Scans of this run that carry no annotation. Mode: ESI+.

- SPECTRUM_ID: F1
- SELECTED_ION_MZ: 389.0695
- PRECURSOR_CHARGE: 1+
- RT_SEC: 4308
mass/charge,rel_int
195.0594,46
277.1872,68
319.2869,61
328.3338,41
331.2375,72
333.2363,102
353.3247,72
371.1902,999
372.2461,287

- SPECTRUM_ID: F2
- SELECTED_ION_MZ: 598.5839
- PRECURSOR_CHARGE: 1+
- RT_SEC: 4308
mass/charge,rel_int
95.0861,78
97.1023,160
109.1020,95
152.1545,65
174.8877,59
257.0791,67
271.7940,70
387.2678,89
485.8026,65
545.5834,77
564.0170,70
580.5995,155
598.5895,999

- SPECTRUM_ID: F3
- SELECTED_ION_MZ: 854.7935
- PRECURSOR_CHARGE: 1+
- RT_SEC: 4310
mass/charge,rel_int
399.3477,133
413.4105,175
423.4839,124
441.4813,133
465.7384,134
507.7283,88
521.7115,125
552.6569,141
553.6218,138
555.0132,71
566.6964,66
567.6288,134
571.6710,83
579.6414,74
580.7253,182
581.6193,561
600.7494,101
609.6119,73
663.7368,183
677.7692,68
679.6537,130
691.8822,267
693.7383,125
707.7920,151
721.8647,167
749.7987,164
763.7371,141
777.9658,290
791.8162,96
795.7377,83
808.6804,74
819.6405,554
836.0648,132
836.9524,550
837.7634,999
838.7974,150

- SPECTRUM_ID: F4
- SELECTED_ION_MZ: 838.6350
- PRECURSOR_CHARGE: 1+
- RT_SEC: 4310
mass/charge,rel_int
184.0752,115
299.0282,43
521.2651,235
549.2970,59
565.5267,43
761.5128,392
773.5500,999
779.5240,57

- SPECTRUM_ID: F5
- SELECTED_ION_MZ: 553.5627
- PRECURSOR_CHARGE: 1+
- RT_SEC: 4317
mass/charge,rel_int
311.2145,40
463.5293,66
481.4880,389
493.5492,56
535.5811,999
536.5016,171

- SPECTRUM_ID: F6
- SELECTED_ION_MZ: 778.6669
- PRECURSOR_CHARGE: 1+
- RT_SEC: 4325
mass/charge,rel_int
507.4350,89
535.5066,43
731.5415,60
743.5846,999
760.7390,143
761.6797,213

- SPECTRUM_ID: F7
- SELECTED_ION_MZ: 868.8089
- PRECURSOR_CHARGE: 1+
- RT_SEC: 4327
mass/charge,rel_int
427.2964,447
439.3239,116
441.2898,133
451.7081,393
455.4171,287
469.4327,123
483.4950,196
507.7341,175
521.6131,111
523.5787,106
549.5975,192
567.6741,112
581.7225,209
594.7719,117
595.6943,248
612.5615,112
614.8481,94
637.7819,131
651.5423,128
679.7869,215
693.6011,406
707.9197,100
721.6766,125
735.6628,298
749.7716,204
791.8478,306
806.4446,163
808.9126,227
810.0966,93
819.6653,192
821.6873,143
833.9009,128
835.7428,144
841.0583,152
850.9904,999
851.7091,584

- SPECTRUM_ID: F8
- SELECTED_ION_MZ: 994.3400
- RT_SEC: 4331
mass/charge,rel_int
206.9794,266
221.0629,584
265.0534,97
281.0513,463
295.0796,661
369.1408,999
443.1516,111
517.1619,66
709.5830,61
865.0352,43
887.1967,73
930.9989,50
932.0912,52
934.0138,46
937.0957,69
949.9247,88
953.0129,43
958.1849,49
976.0793,244
977.1080,392

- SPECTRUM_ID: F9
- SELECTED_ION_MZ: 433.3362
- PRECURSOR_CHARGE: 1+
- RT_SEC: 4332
mass/charge,rel_int
98.9854,758
109.1028,67
147.1176,87
149.0251,999
208.9558,51
210.9516,97
244.9998,95
310.9811,42
377.0952,111
395.4383,55
406.0416,45

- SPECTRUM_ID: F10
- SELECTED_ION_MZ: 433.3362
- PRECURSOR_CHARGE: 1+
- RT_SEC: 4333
mass/charge,rel_int
127.1248,542
141.1257,721
148.9994,259
275.1442,935
279.1418,48
289.0796,999
293.1918,268
307.2781,268
318.9988,40
321.0031,368
321.9929,48
323.0341,300
323.9962,42
377.2481,101
415.3589,409
416.4496,169

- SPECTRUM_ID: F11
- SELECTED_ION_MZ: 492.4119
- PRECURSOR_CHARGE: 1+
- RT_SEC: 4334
mass/charge,rel_int
109.1021,999
111.1187,791
149.9145,583
157.1390,550
177.0064,450
228.2355,816
292.8386,522
322.0389,514
371.8060,529

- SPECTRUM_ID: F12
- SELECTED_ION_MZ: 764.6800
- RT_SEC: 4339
mass/charge,rel_int
465.4847,43
467.4541,75
491.4878,51
493.5038,999
507.4469,68
519.5830,165
521.4850,715
547.5638,76
549.5990,81
746.7983,124
747.7240,114

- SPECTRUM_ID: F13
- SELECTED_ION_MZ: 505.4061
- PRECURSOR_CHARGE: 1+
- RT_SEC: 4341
mass/charge,rel_int
95.0867,675
108.0456,999
111.1168,461
120.8945,579
123.1185,584
130.9063,502
203.0799,406
220.9789,556
273.8471,472
283.2999,454
480.9220,529
483.8914,547

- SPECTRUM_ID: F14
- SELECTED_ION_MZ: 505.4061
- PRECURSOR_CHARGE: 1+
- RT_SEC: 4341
mass/charge,rel_int
135.0652,55
163.0967,45
207.1841,57
225.2765,100
235.2434,72
253.1925,115
255.2965,107
263.3135,97
281.3368,120
291.2028,62
319.2890,68
353.4177,57
394.4091,48
409.3915,83
441.3562,43
445.4433,56
447.3375,91
449.3988,66
461.5227,69
462.8818,56
463.4956,53
464.7102,58
469.5234,73
473.1961,41
487.6636,999
488.4351,479
497.3745,47

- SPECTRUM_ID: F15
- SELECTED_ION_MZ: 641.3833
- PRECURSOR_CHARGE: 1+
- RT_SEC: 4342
mass/charge,rel_int
195.0084,999
259.0920,40
340.2044,41
385.3783,45
389.1655,62
451.4789,69
452.5517,127
466.6633,49
472.6895,41
480.7164,90
508.9028,104
536.6416,97
581.5256,118
585.5729,90
590.8065,48
591.6868,107
605.6107,46
613.5659,49
622.8685,180
623.6981,614
624.6035,264

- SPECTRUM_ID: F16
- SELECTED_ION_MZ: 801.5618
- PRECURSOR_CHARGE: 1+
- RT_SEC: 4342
mass/charge,rel_int
125.0009,79
184.0753,999
195.0380,47
219.1764,224

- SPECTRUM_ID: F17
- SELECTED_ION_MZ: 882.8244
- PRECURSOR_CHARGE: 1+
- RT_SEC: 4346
mass/charge,rel_int
357.1431,198
413.1570,173
437.5056,155
441.3326,494
451.4868,383
455.3518,122
465.5164,197
469.4217,298
479.4557,699
497.4969,147
507.5711,153
535.6477,190
579.9558,174
580.7062,231
581.5995,426
608.6549,137
609.5577,414
651.5649,137
665.6815,108
677.5580,124
693.6710,184
697.3406,260
707.6969,183
735.6750,179
749.8021,471
763.7275,336
764.6464,181
777.8099,293
805.7020,300
819.8359,139
823.0876,125
823.9946,129
847.8260,534
864.1487,181
864.9485,999
865.8011,487

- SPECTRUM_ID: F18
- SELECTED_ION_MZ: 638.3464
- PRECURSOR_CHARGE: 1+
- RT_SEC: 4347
mass/charge,rel_int
337.0257,54
393.0907,103
394.0950,94
525.1839,91
526.1887,291
581.2493,127
582.2522,999

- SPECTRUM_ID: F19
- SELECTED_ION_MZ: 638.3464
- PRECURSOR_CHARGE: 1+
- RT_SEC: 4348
mass/charge,rel_int
526.2582,52
581.3823,177
582.3128,999
619.7640,45
620.9187,140
621.5273,180

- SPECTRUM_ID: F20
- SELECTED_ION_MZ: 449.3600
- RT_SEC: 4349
mass/charge,rel_int
85.0999,396
99.0167,305
100.1394,83
141.1303,839
142.1520,611
149.0022,89
150.0877,60
151.0186,50
289.2363,291
290.1546,999
291.1367,779
307.2758,143
308.2377,307
309.2521,496
393.1169,197
403.7121,58
413.4317,103
430.5218,77
431.4099,605
432.3267,109
433.3096,52

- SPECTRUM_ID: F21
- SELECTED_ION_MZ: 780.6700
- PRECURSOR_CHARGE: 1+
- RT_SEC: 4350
mass/charge,rel_int
297.2555,59
325.3418,70
353.2881,73
367.3622,47
395.3918,65
423.4884,64
451.4431,85
465.4420,91
479.5489,70
481.4756,50
493.4773,152
495.5296,59
507.4559,185
508.4615,104
509.5071,538
521.4974,246
522.5024,76
523.6063,117
535.5021,208
536.4768,52
537.5786,156
549.5099,77
733.7747,95
745.5796,999
762.8048,318
763.6581,238

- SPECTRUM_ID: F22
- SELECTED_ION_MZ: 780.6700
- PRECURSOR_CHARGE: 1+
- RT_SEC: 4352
mass/charge,rel_int
297.2750,55
339.3743,45
353.3506,61
367.3763,68
395.4516,78
423.4085,73
437.4558,41
451.5031,114
465.5145,79
479.5056,82
481.5090,66
493.5239,105
495.5389,60
507.5598,215
508.5076,137
509.5020,500
521.5579,318
523.5378,189
535.5956,197
536.6516,74
537.5992,203
549.5765,110
563.6600,47
733.7063,76
744.9570,146
745.7203,999
762.0364,46
763.0171,409
763.7888,290

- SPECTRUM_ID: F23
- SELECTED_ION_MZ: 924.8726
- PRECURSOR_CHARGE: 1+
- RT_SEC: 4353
mass/charge,rel_int
283.1560,82
311.3087,86
381.4449,79
451.6732,74
479.5745,136
495.9948,91
525.4680,81
532.1880,76
537.6561,78
575.8143,71
577.7484,169
579.6447,130
601.6466,74
603.6755,175
625.5720,287
637.6924,96
641.5787,72
651.7195,310
672.2447,80
707.6233,89
836.9603,126
847.9175,74
855.0481,71
861.8610,217
863.1268,119
863.7747,75
866.9124,79
886.9982,76
888.9504,125
889.9745,111
894.8406,64
896.5509,124
897.8522,88
906.8779,793
907.8944,999
916.1382,78

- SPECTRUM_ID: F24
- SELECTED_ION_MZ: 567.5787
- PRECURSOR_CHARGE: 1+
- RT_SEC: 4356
mass/charge,rel_int
281.3295,178
282.2861,351
283.2022,238
284.2997,97
299.3018,55
300.3188,90
309.3720,260
310.2975,368
311.2513,290
315.2432,51
361.2329,55
429.3647,129
493.4609,49
495.5268,229
507.2636,76
508.9906,59
511.3183,153
531.5878,52
549.5381,999
550.5257,489

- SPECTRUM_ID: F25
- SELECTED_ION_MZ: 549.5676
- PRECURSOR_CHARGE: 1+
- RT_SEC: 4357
mass/charge,rel_int
313.3091,60
457.5271,43
475.5313,227
477.5703,62
495.5617,999
531.5608,55

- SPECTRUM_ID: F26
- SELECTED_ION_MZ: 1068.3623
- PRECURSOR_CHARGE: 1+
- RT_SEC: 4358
mass/charge,rel_int
108.8932,114
122.0468,99
149.0462,591
162.8002,99
167.0572,280
179.1505,109
221.0864,753
225.0451,999
239.0977,556
281.0533,212
291.8087,115
299.0642,492
360.7947,133
373.1478,123
445.6873,106
479.5265,133
581.0232,123
640.3682,101

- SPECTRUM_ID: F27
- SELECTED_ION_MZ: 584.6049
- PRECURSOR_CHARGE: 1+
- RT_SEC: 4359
mass/charge,rel_int
95.0869,361
112.9777,243
166.9798,247
238.2313,257
371.3313,282
418.2890,288
434.4091,281
447.3491,352
566.5709,999

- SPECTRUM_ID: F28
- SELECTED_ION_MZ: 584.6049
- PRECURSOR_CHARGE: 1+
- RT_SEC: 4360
mass/charge,rel_int
219.1661,110
235.0797,43
278.3499,42
303.3559,56
305.1868,43
311.2802,44
357.1984,51
412.4312,42
431.3808,57
435.1850,52
447.6553,45
451.4561,52
458.4863,49
474.4653,51
507.6534,148
524.6155,227
525.5362,47
526.5656,55
527.4642,70
528.2680,66
542.5482,45
543.2110,64
566.6505,937
567.5765,999

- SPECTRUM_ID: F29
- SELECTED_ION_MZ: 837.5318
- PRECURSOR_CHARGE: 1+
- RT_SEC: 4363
mass/charge,rel_int
339.9769,132
445.4673,645
463.4212,999
537.5149,117
538.5225,43
549.5126,54
551.5558,44
563.5156,83
564.5121,77
565.5457,96
566.5537,61
577.6155,72
578.6394,43
819.7767,84
820.5452,143

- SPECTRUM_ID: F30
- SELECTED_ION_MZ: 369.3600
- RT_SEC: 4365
mass/charge,rel_int
109.0901,97
121.1380,107
123.1175,104
135.1152,519
147.0949,416
149.1587,309
161.1297,574
163.1286,150
165.1579,113
175.1232,307
177.1114,86
179.1448,155
189.1862,450
191.1527,98
201.1898,114
203.1713,515
205.2170,203
215.1803,403
217.1989,215
219.2242,250
229.1819,306
231.2138,71
233.2241,686
243.2165,999
245.2085,155
247.2639,285
257.2438,548
259.2332,626
261.2749,105
271.2968,126
273.2648,442
285.2559,209
287.3046,730
313.2899,230
327.1688,109
351.2757,160

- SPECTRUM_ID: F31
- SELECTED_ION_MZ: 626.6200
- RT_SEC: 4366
mass/charge,rel_int
95.0870,114
95.9943,90
99.0655,103
101.9266,100
125.0543,104
157.1185,112
213.1877,208
227.2054,130
231.9697,106
240.2787,110
241.2176,188
264.2717,278
283.2700,124
320.6542,110
337.1140,97
423.4232,258
450.9826,999
451.4541,219
540.8870,164
626.6273,540

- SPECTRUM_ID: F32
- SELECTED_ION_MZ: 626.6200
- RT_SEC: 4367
mass/charge,rel_int
185.0454,42
213.1133,431
227.1261,145
241.1559,528
255.2476,99
269.2823,77
283.3166,49
297.2261,46
311.2696,46
325.3076,122
353.3023,71
381.4627,69
395.4664,140
409.4196,169
423.4237,947
437.3866,374
446.4679,44
451.4510,999
465.5042,120
479.4563,116
507.6810,49
607.8793,49
608.7281,220
609.6323,322

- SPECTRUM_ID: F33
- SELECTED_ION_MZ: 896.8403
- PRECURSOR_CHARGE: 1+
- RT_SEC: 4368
mass/charge,rel_int
451.7926,47
549.5990,102
551.6641,126
567.7105,42
575.5752,100
598.3341,111
599.6348,295
601.6074,41
614.6187,42
623.9655,93
642.7324,67
764.0361,49
805.6421,48
832.8173,64
836.7863,40
852.1478,40
861.8519,108
869.3523,47
878.8624,441
879.9257,999

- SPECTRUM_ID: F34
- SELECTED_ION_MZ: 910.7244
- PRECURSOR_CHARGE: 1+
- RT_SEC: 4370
mass/charge,rel_int
413.3636,163
437.5172,94
497.3125,282
507.7757,244
525.5791,195
553.5150,115
578.7786,113
593.4429,133
600.6875,107
607.4334,132
608.6660,207
609.6440,340
611.3821,117
657.4887,153
658.3138,224
679.8563,104
693.8926,111
721.6812,407
735.8860,280
749.8982,89
764.4941,124
777.9633,270
791.8442,97
793.8079,92
817.6718,188
831.8293,171
833.8601,95
847.7463,434
849.3147,99
850.8678,164
863.6703,221
865.7119,95
868.7887,121
877.7476,166
892.9333,999
893.8785,425

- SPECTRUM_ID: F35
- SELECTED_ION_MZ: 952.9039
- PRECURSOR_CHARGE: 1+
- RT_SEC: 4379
mass/charge,rel_int
283.2964,146
369.2388,90
511.5503,114
538.6028,90
539.5109,92
553.5047,116
563.6998,90
603.7218,190
607.5411,91
621.3509,194
623.4479,138
631.7723,139
651.6599,306
653.6597,231
664.6772,89
671.6902,120
677.7902,98
679.7567,217
735.8407,142
749.7496,112
763.8335,85
833.8696,89
845.6671,439
853.4459,87
875.7159,400
892.7352,150
895.3059,124
896.0133,97
905.6951,98
906.8171,168
908.0541,85
909.8220,93
917.6879,113
924.2272,142
934.9734,356
935.9658,999

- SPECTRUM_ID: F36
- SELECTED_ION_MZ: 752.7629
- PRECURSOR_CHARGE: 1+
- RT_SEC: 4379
mass/charge,rel_int
95.0865,63
292.3026,117
310.3137,148
320.3345,233
321.3191,81
328.3243,144
338.3453,362
346.3349,59
356.3562,341
374.3672,160
396.4241,91
424.4554,46
716.7360,222
734.7460,999
752.7664,51

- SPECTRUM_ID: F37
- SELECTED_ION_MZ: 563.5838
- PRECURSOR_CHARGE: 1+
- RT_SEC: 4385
mass/charge,rel_int
471.5766,50
489.5642,226
491.5738,48
509.6063,999

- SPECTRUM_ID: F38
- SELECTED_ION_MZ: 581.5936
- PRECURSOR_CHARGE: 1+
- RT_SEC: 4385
mass/charge,rel_int
109.1016,58
111.1180,50
147.1175,68
167.8921,42
307.9665,41
337.0276,283
393.0901,541
455.4235,57
469.1229,159
525.1859,999

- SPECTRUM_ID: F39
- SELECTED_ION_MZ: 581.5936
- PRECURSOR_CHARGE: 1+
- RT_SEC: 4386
mass/charge,rel_int
509.5410,140
525.1907,999
526.1762,243
563.5331,358
564.6324,133
581.5965,415

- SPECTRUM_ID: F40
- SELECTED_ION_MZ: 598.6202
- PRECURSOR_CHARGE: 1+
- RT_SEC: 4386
mass/charge,rel_int
111.1176,704
210.1835,704
214.8141,587
220.2011,651
266.8294,552
273.1597,662
277.8166,592
322.3440,654
350.8805,632
406.9233,583
465.9643,738
563.5704,634
564.4741,741
580.5984,999
588.1682,686

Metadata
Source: Mus musculus
Acquired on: LTQ Orbitrap Velos
Preparation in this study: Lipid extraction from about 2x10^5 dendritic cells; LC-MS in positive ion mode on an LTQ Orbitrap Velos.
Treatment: mock inoculum
Material: dendritic cells
Method: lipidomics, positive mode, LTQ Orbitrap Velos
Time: 24 h
Project: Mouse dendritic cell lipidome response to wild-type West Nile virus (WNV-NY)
